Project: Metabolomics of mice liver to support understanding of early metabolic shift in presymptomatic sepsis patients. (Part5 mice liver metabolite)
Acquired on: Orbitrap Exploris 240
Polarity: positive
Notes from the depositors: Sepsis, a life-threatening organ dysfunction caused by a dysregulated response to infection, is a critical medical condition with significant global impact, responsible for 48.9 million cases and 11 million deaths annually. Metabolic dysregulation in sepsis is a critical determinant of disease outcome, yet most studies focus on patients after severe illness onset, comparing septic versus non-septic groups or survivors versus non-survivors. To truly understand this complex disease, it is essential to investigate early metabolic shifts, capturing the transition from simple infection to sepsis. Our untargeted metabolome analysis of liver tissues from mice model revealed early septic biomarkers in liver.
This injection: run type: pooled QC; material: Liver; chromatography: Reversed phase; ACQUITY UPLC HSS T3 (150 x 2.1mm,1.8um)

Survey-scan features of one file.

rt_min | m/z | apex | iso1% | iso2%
6.60 | 688.695 | 5.2e5 | 105 | -
6.60 | 542.799 | 3.9e5 | - | -
6.60 | 875.432 | 3.5e5 | - | -
6.60 | 807.404 | 2.7e5 | - | -
6.60 | 775.410 | 2.2e5 | - | -
6.60 | 769.927 | 2.2e5 | - | -
6.60 | 652.041 | 2.1e5 | - | -
6.60 | 656.851 | 1.9e5 | - | -
6.60 | 695.390 | 1.4e5 | - | -
6.61 | 336.192 | 1.3e6 | 18 | -
6.61 | 797.200 | 1.3e6 | - | -
6.61 | 796.800 | 1.2e6 | - | -
6.61 | 607.369 | 8.3e5 | 131 | -
6.61 | 358.174 | 7.4e5 | - | -
6.61 | 797.401 | 7.4e5 | - | -
6.61 | 331.989 | 6.5e5 | 80 | -
6.61 | 302.208 | 6.1e5 | - | -
6.61 | 524.004 | 5.9e5 | 94 | -
6.61 | 296.158 | 5.7e5 | - | -
6.61 | 797.602 | 5.1e5 | - | -
6.61 | 612.040 | 5.0e5 | 107 | -
6.61 | 256.166 | 5.0e5 | - | -
6.61 | 796.599 | 4.9e5 | - | -
6.61 | 664.335 | 3.9e5 | 84 | -
6.61 | 324.190 | 3.9e5 | - | -
6.61 | 490.287 | 3.4e5 | - | -
6.61 | 511.793 | 3.1e5 | 71 | -
6.61 | 664.502 | 2.8e5 | - | -
6.61 | 171.113 | 2.6e5 | - | -
6.61 | 877.635 | 2.6e5 | - | -
6.61 | 542.348 | 2.6e5 | - | -
6.61 | 574.319 | 2.4e5 | - | -
6.61 | 849.436 | 2.4e5 | - | -
6.61 | 497.480 | 2.2e5 | - | -
6.61 | 328.210 | 1.5e5 | - | -
6.62 | 368.161 | 1.1e6 | - | -
6.62 | 497.793 | 6.6e5 | 66 | -
6.62 | 373.281 | 6.5e5 | - | -
6.62 | 433.748 | 6.4e5 | - | -
6.62 | 646.320 | 5.1e5 | - | -
6.62 | 581.335 | 4.0e5 | 86 | -
6.62 | 510.783 | 3.7e5 | - | -
6.62 | 225.160 | 2.7e5 | - | -
6.62 | 398.231 | 2.6e5 | - | -
6.62 | 492.269 | 2.5e5 | - | -
6.62 | 382.245 | 2.2e5 | - | -
6.62 | 503.263 | 2.1e5 | - | -
6.62 | 517.315 | 1.5e5 | - | -
6.63 | 255.132 | 1.4e6 | - | -
6.63 | 449.241 | 1.1e6 | - | -
6.63 | 449.040 | 8.2e5 | - | -
6.63 | 449.441 | 7.3e5 | - | -
6.63 | 580.070 | 6.3e5 | - | -
6.63 | 772.756 | 5.6e5 | 86 | -
6.63 | 579.819 | 4.8e5 | 97 | -
6.63 | 566.795 | 4.5e5 | 38 | -
6.63 | 518.801 | 4.2e5 | - | -
6.63 | 449.642 | 3.7e5 | - | -
6.63 | 213.160 | 3.4e5 | - | -
6.63 | 755.389 | 3.1e5 | - | -
6.63 | 709.387 | 2.9e5 | 125 | -
6.63 | 568.346 | 2.8e5 | - | -
6.63 | 586.339 | 2.6e5 | - | -
6.63 | 187.096 | 2.2e5 | - | -
6.63 | 171.102 | 1.8e5 | - | -
6.63 | 521.749 | 1.8e5 | - | -
6.64 | 831.415 | 9.1e5 | - | -
6.64 | 831.618 | 8.0e5 | - | -
6.64 | 831.217 | 7.7e5 | - | -
6.64 | 831.819 | 6.2e5 | - | -
6.64 | 504.613 | 5.1e5 | - | -
6.64 | 623.842 | 4.6e5 | 41 | -
6.64 | 527.356 | 4.6e5 | - | -
6.64 | 799.604 | 4.4e5 | - | -
6.64 | 671.445 | 4.3e5 | - | -
6.64 | 831.018 | 4.1e5 | - | -
6.64 | 623.591 | 2.9e5 | 100 | -
6.64 | 704.070 | 2.5e5 | - | -
6.64 | 514.981 | 2.5e5 | - | -
6.64 | 664.614 | 2.2e5 | - | -
6.64 | 692.848 | 2.1e5 | 80 | -
6.64 | 505.281 | 1.8e5 | - | -
6.64 | 478.266 | 1.4e5 | - | -
6.65 | 377.146 | 1.2e6 | - | -
6.65 | 336.138 | 7.6e5 | - | -
6.65 | 399.128 | 6.7e5 | - | -
6.65 | 799.803 | 4.5e5 | - | -
6.65 | 800.004 | 4.1e5 | - | -
6.65 | 327.137 | 3.8e5 | - | -
6.65 | 675.389 | 3.6e5 | - | -
6.65 | 800.204 | 2.6e5 | - | -
6.65 | 334.223 | 2.5e5 | - | -
6.65 | 612.648 | 1.7e5 | - | -
6.65 | 350.206 | 1.7e5 | - | -
6.65 | 809.414 | 1.5e5 | - | -
6.66 | 338.205 | 1.2e6 | 12 | -
6.66 | 559.802 | 8.9e5 | 73 | -
6.66 | 203.139 | 8.2e5 | - | -
6.66 | 545.773 | 5.5e5 | 46 | -
6.66 | 318.202 | 5.4e5 | - | -
6.66 | 585.367 | 5.1e5 | - | -
6.66 | 225.121 | 4.9e5 | - | -
6.66 | 596.329 | 4.4e5 | - | -
6.66 | 708.740 | 4.3e5 | 82 | -
6.66 | 676.361 | 4.1e5 | 120 | -
6.66 | 316.127 | 4.0e5 | - | -
6.66 | 373.245 | 4.0e5 | - | -
6.66 | 450.488 | 3.8e5 | - | -
6.66 | 665.357 | 3.6e5 | - | -
6.66 | 569.654 | 2.9e5 | - | -
6.66 | 710.050 | 2.7e5 | 97 | -
6.66 | 899.467 | 2.3e5 | 71 | -
6.67 | 604.985 | 1.3e6 | 103 | -
6.67 | 577.280 | 6.8e5 | 74 | -
6.67 | 646.884 | 5.9e5 | - | -
6.67 | 669.854 | 4.0e5 | 90 | -
6.67 | 392.218 | 4.0e5 | - | -
6.67 | 825.955 | 3.9e5 | - | -
6.67 | 602.037 | 3.5e5 | - | -
6.67 | 346.197 | 2.4e5 | - | -
6.67 | 766.408 | 2.4e5 | - | -
6.67 | 553.828 | 2.3e5 | - | -
6.67 | 375.203 | 2.2e5 | - | -
6.67 | 199.126 | 2.1e5 | - | -
6.67 | 662.348 | 2.0e5 | - | -
6.67 | 611.359 | 1.5e5 | - | -
6.69 | 752.401 | 1.2e6 | 143 | -
6.69 | 639.401 | 1.1e6 | 68 | -
6.69 | 565.304 | 1.0e6 | - | -
6.69 | 477.618 | 1.0e6 | 67 | -
6.69 | 463.751 | 7.8e5 | 50 | -
6.69 | 550.284 | 6.5e5 | - | -
6.69 | 452.244 | 6.2e5 | - | -
6.69 | 451.844 | 5.8e5 | - | -
6.69 | 601.356 | 4.9e5 | 57 | -
6.69 | 534.312 | 3.2e5 | - | -
6.69 | 784.071 | 3.2e5 | 126 | -
6.69 | 199.180 | 3.2e5 | - | -
6.69 | 828.960 | 2.9e5 | - | -
6.69 | 829.212 | 1.9e5 | - | -
6.69 | 223.154 | 1.9e5 | - | -
6.70 | 202.086 | 1.3e6 | - | -
6.70 | 289.116 | 1.3e6 | - | -
6.70 | 811.745 | 1.1e6 | 125 | -
6.70 | 703.904 | 1.1e6 | 77 | -
6.70 | 621.321 | 9.8e5 | - | -
6.70 | 469.607 | 9.1e5 | - | -
6.70 | 845.428 | 8.0e5 | 106 | -
6.70 | 582.810 | 7.8e5 | - | -
6.70 | 776.410 | 7.7e5 | 110 | -
6.70 | 226.081 | 7.7e5 | - | -
6.70 | 375.130 | 7.5e5 | - | -
6.70 | 582.560 | 6.8e5 | 78 | -
6.70 | 428.204 | 6.1e5 | - | -
6.70 | 702.379 | 5.9e5 | - | -
6.70 | 397.112 | 5.1e5 | - | -
6.70 | 609.657 | 4.1e5 | - | -
6.70 | 207.057 | 4.0e5 | - | -
6.70 | 634.573 | 3.6e5 | - | -
6.70 | 468.254 | 3.5e5 | 81 | -
6.70 | 185.128 | 3.1e5 | - | -
6.70 | 609.311 | 3.0e5 | - | -
6.70 | 609.061 | 2.5e5 | - | -
6.70 | 702.714 | 2.5e5 | 113 | -
6.70 | 610.324 | 2.4e5 | - | -
6.70 | 724.408 | 1.9e5 | - | -
6.70 | 684.401 | 1.3e5 | - | -
6.70 | 602.999 | 1.3e5 | - | -
6.71 | 554.811 | 1.3e6 | 50 | -
6.71 | 670.851 | 1.1e6 | 67 | -
6.71 | 354.200 | 1.0e6 | - | -
6.71 | 381.213 | 1.0e6 | 49 | -
6.71 | 481.295 | 9.8e5 | 62 | -
6.71 | 643.356 | 6.7e5 | 65 | -
6.71 | 703.429 | 4.8e5 | - | -
6.71 | 382.177 | 4.7e5 | - | -
6.71 | 493.621 | 4.4e5 | 77 | -
6.71 | 701.878 | 4.2e5 | - | -
6.71 | 674.052 | 3.8e5 | 133 | -
6.71 | 581.328 | 3.0e5 | 32 | -
6.71 | 681.842 | 2.5e5 | - | -
6.71 | 469.289 | 2.5e5 | - | -
6.71 | 592.316 | 2.4e5 | - | -
6.71 | 761.421 | 2.3e5 | - | -
6.71 | 201.123 | 2.3e5 | - | -
6.71 | 165.091 | 1.6e5 | - | -
6.71 | 366.203 | 1.4e5 | - | -
6.72 | 257.150 | 1.3e6 | - | -
6.72 | 275.160 | 1.0e6 | - | -
6.72 | 559.344 | 6.5e5 | 72 | -
6.72 | 605.336 | 5.7e5 | 57 | -
6.72 | 536.798 | 3.8e5 | 87 | -
6.72 | 435.248 | 3.3e5 | - | -
6.72 | 412.210 | 3.2e5 | - | -
6.72 | 627.343 | 1.7e5 | - | -
6.72 | 393.755 | 1.7e5 | - | -
6.73 | 275.113 | 6.3e5 | - | -
6.73 | 269.147 | 5.8e5 | - | -
6.73 | 237.123 | 5.7e5 | - | -
6.73 | 723.605 | 3.7e5 | - | -
6.73 | 730.406 | 3.5e5 | 95 | -
6.73 | 408.249 | 2.3e5 | - | -
6.73 | 73.065 | 2.0e5 | - | -
6.73 | 143.107 | 1.7e5 | - | -
6.74 | 703.611 | 8.7e5 | 46 | -
6.74 | 703.861 | 7.0e5 | - | -
6.74 | 728.871 | 6.0e5 | 47 | -
6.74 | 357.215 | 4.7e5 | - | -
6.74 | 937.477 | 4.5e5 | 190 | -
6.74 | 186.149 | 4.4e5 | - | -
6.74 | 971.494 | 4.4e5 | - | -
6.74 | 407.265 | 4.1e5 | - | -
6.74 | 703.356 | 4.0e5 | - | -
6.74 | 422.582 | 3.7e5 | 79 | -
6.74 | 730.575 | 3.5e5 | - | -
6.74 | 728.621 | 3.5e5 | 140 | -
6.74 | 713.423 | 3.1e5 | 49 | -
6.74 | 971.828 | 2.8e5 | - | -
6.74 | 696.874 | 2.7e5 | 64 | -
6.74 | 633.368 | 2.6e5 | 81 | -
6.74 | 694.028 | 1.9e5 | 122 | -
6.74 | 816.420 | 1.9e5 | - | -
6.74 | 551.317 | 1.3e5 | - | -
6.74 | 699.380 | 1.3e5 | - | -
6.75 | 525.299 | 1.2e6 | 57 | -
6.75 | 261.144 | 8.0e5 | - | -
6.75 | 566.810 | 6.7e5 | 68 | -
6.75 | 309.181 | 6.3e5 | - | -
6.75 | 593.667 | 5.4e5 | 90 | -
6.75 | 480.587 | 5.3e5 | 101 | -
6.75 | 755.897 | 4.6e5 | 76 | -
6.75 | 764.919 | 4.4e5 | - | -
6.75 | 206.154 | 4.4e5 | - | -
6.75 | 243.170 | 4.2e5 | - | -
6.75 | 340.260 | 3.9e5 | - | -
6.75 | 765.168 | 3.8e5 | - | -
6.75 | 561.819 | 3.6e5 | 97 | -
6.75 | 123.117 | 2.8e5 | - | -
6.75 | 764.671 | 2.2e5 | - | -
6.75 | 696.623 | 2.1e5 | - | -
6.75 | 107.085 | 1.9e5 | - | -
6.75 | 743.395 | 1.8e5 | - | -
6.75 | 190.086 | 1.5e5 | - | -
6.76 | 604.352 | 1.2e6 | 67 | -
6.76 | 519.720 | 1.2e6 | 55 | -
6.76 | 180.102 | 1.2e6 | - | -
6.76 | 710.439 | 1.0e6 | 78 | -
6.76 | 132.102 | 7.7e5 | - | -
6.76 | 588.995 | 6.4e5 | 103 | -
6.76 | 473.961 | 5.8e5 | 84 | -
6.76 | 245.150 | 4.7e5 | - | -
6.76 | 403.237 | 4.1e5 | - | -
6.76 | 529.280 | 3.8e5 | 63 | -
6.76 | 310.150 | 3.2e5 | - | -
6.76 | 491.256 | 3.0e5 | - | -
6.76 | 822.106 | 2.9e5 | - | -
6.76 | 490.288 | 2.6e5 | 73 | -
6.76 | 709.383 | 2.1e5 | - | -
6.76 | 380.218 | 1.9e5 | - | -
6.76 | 800.286 | 1.7e5 | - | -
6.76 | 577.335 | 1.7e5 | - | -
6.76 | 707.363 | 1.6e5 | - | -
6.76 | 820.435 | 1.3e5 | - | -
6.77 | 362.208 | 9.4e5 | 18 | -
6.77 | 634.682 | 7.9e5 | 119 | -
6.77 | 393.731 | 7.1e5 | 40 | -
6.77 | 86.096 | 7.1e5 | - | -
6.77 | 782.954 | 6.3e5 | - | -
6.77 | 303.132 | 6.2e5 | - | -
6.77 | 660.886 | 5.9e5 | - | -
6.77 | 782.811 | 4.9e5 | - | -
6.77 | 799.760 | 3.9e5 | 144 | -
6.77 | 233.102 | 3.9e5 | - | -
6.77 | 315.105 | 3.2e5 | - | -
6.77 | 435.272 | 3.1e5 | - | -
6.77 | 616.345 | 2.9e5 | - | -
6.77 | 913.112 | 2.8e5 | 87 | -
6.77 | 783.241 | 2.7e5 | - | -
6.77 | 528.709 | 2.2e5 | - | -
6.77 | 880.843 | 2.0e5 | - | -
6.77 | 293.123 | 1.9e5 | - | -
6.77 | 554.308 | 1.8e5 | - | -
6.77 | 822.440 | 1.6e5 | - | -
6.79 | 472.783 | 5.2e5 | 47 | -
6.79 | 783.099 | 4.8e5 | - | -
6.79 | 613.333 | 4.7e5 | - | -
6.79 | 660.635 | 3.3e5 | - | -
6.79 | 571.797 | 2.3e5 | - | -
6.79 | 912.943 | 1.9e5 | 202 | -
6.79 | 694.914 | 1.6e5 | - | -
6.79 | 797.102 | 1.6e5 | - | -
6.80 | 530.330 | 7.7e5 | - | -
6.80 | 435.228 | 5.2e5 | - | -
6.80 | 572.815 | 4.9e5 | 73 | -
6.80 | 193.143 | 4.5e5 | - | -
6.80 | 457.210 | 4.5e5 | - | -
6.80 | 623.838 | 2.9e5 | - | -
6.80 | 492.291 | 2.7e5 | - | -
6.80 | 639.353 | 2.0e5 | - | -
6.80 | 117.091 | 1.9e5 | - | -
6.80 | 676.757 | 1.7e5 | - | -
6.81 | 306.145 | 1.2e6 | - | -
6.81 | 677.859 | 7.2e5 | 75 | -
6.81 | 640.327 | 6.3e5 | - | -
6.81 | 423.258 | 4.6e5 | - | -
6.81 | 328.127 | 4.1e5 | - | -
6.81 | 299.139 | 3.4e5 | - | -
6.81 | 618.009 | 3.2e5 | - | -
6.81 | 577.641 | 2.8e5 | - | -
6.81 | 215.125 | 2.3e5 | - | -
6.81 | 688.849 | 2.2e5 | - | -
6.81 | 594.317 | 2.1e5 | - | -
6.81 | 311.206 | 1.4e5 | - | -
6.82 | 847.468 | 8.5e5 | 95 | -
6.82 | 352.221 | 8.0e5 | - | -
6.82 | 643.661 | 7.3e5 | 102 | -
6.82 | 565.314 | 6.4e5 | 95 | -
6.82 | 533.649 | 4.8e5 | - | -
6.82 | 792.291 | 3.7e5 | - | -
6.82 | 879.989 | 3.6e5 | - | -
6.82 | 295.129 | 3.6e5 | - | -
6.82 | 835.286 | 3.0e5 | - | -
6.82 | 632.379 | 2.6e5 | - | -
6.82 | 835.456 | 2.4e5 | - | -
6.82 | 716.248 | 2.3e5 | - | -
6.82 | 500.308 | 2.3e5 | - | -
6.82 | 716.102 | 2.1e5 | - | -
6.82 | 488.308 | 2.1e5 | - | -
6.82 | 621.340 | 1.4e5 | - | -
6.83 | 608.386 | 9.8e5 | - | -
6.83 | 681.705 | 8.8e5 | 100 | -
6.83 | 839.474 | 6.7e5 | 102 | -
6.83 | 792.391 | 4.6e5 | - | -
6.83 | 773.423 | 3.6e5 | - | -
6.83 | 792.192 | 3.2e5 | - | -
6.83 | 505.267 | 3.1e5 | - | -
6.83 | 773.222 | 2.9e5 | - | -
6.83 | 792.092 | 2.7e5 | - | -
6.83 | 836.441 | 2.2e5 | - | -
6.83 | 835.620 | 2.2e5 | - | -
6.83 | 620.338 | 1.6e5 | - | -
6.83 | 720.265 | 1.6e5 | - | -
6.84 | 696.796 | 8.3e5 | - | -
6.84 | 696.596 | 7.8e5 | - | -
6.84 | 188.128 | 7.3e5 | - | -
6.84 | 714.902 | 5.2e5 | 68 | -
6.84 | 696.995 | 5.0e5 | - | -
6.84 | 498.832 | 5.0e5 | 75 | -
6.84 | 870.494 | 4.7e5 | - | -
6.84 | 696.397 | 4.0e5 | 49 | -
6.84 | 870.743 | 3.9e5 | - | -
6.84 | 466.292 | 3.8e5 | - | -
6.84 | 718.884 | 3.6e5 | - | -
6.84 | 580.666 | 3.5e5 | - | -
6.84 | 652.011 | 3.5e5 | 105 | -
6.84 | 556.803 | 3.3e5 | 64 | -
6.84 | 441.250 | 3.3e5 | - | -
6.84 | 673.791 | 3.0e5 | - | -
6.84 | 673.992 | 2.9e5 | - | -
6.84 | 153.091 | 2.9e5 | - | -
6.84 | 433.248 | 2.9e5 | - | -
6.84 | 644.689 | 2.8e5 | - | -
6.84 | 152.107 | 2.8e5 | - | -
6.84 | 580.831 | 2.7e5 | - | -
6.84 | 399.697 | 2.6e5 | 60 | -
6.84 | 572.339 | 2.5e5 | - | -
6.84 | 202.144 | 2.4e5 | - | -
6.84 | 719.147 | 2.1e5 | - | -
6.84 | 125.096 | 2.0e5 | - | -
6.84 | 653.968 | 1.9e5 | - | -
6.85 | 631.817 | 1.0e6 | 87 | -
6.85 | 290.150 | 9.8e5 | - | -
6.85 | 854.477 | 9.1e5 | 98 | -
6.85 | 569.986 | 7.9e5 | 104 | -
6.85 | 387.260 | 5.1e5 | - | -
6.85 | 714.388 | 4.2e5 | 131 | -
6.85 | 232.154 | 3.6e5 | - | -
6.85 | 302.207 | 3.1e5 | - | -
6.85 | 534.350 | 2.0e5 | - | -
6.85 | 787.082 | 2.0e5 | - | -
6.85 | 703.391 | 2.0e5 | - | -
6.85 | 866.470 | 1.5e5 | - | -
6.85 | 211.133 | 1.4e5 | - | -
6.85 | 633.360 | 1.3e5 | - | -
6.86 | 515.737 | 8.4e5 | - | -
6.86 | 668.113 | 3.7e5 | - | -
6.86 | 668.363 | 3.1e5 | - | -
6.86 | 758.920 | 2.4e5 | - | -
6.86 | 722.929 | 2.3e5 | 92 | -
6.86 | 811.430 | 1.8e5 | - | -
6.87 | 623.317 | 1.2e6 | 71 | -
6.87 | 226.141 | 1.0e6 | - | -
6.87 | 155.107 | 9.5e5 | - | -
6.87 | 571.356 | 7.1e5 | - | -
6.87 | 488.813 | 6.9e5 | 45 | -
6.87 | 652.413 | 6.9e5 | - | -
6.87 | 521.240 | 6.6e5 | 52 | -
6.87 | 472.313 | 6.2e5 | - | -
6.87 | 350.207 | 5.5e5 | 18 | -
6.87 | 173.117 | 4.6e5 | - | -
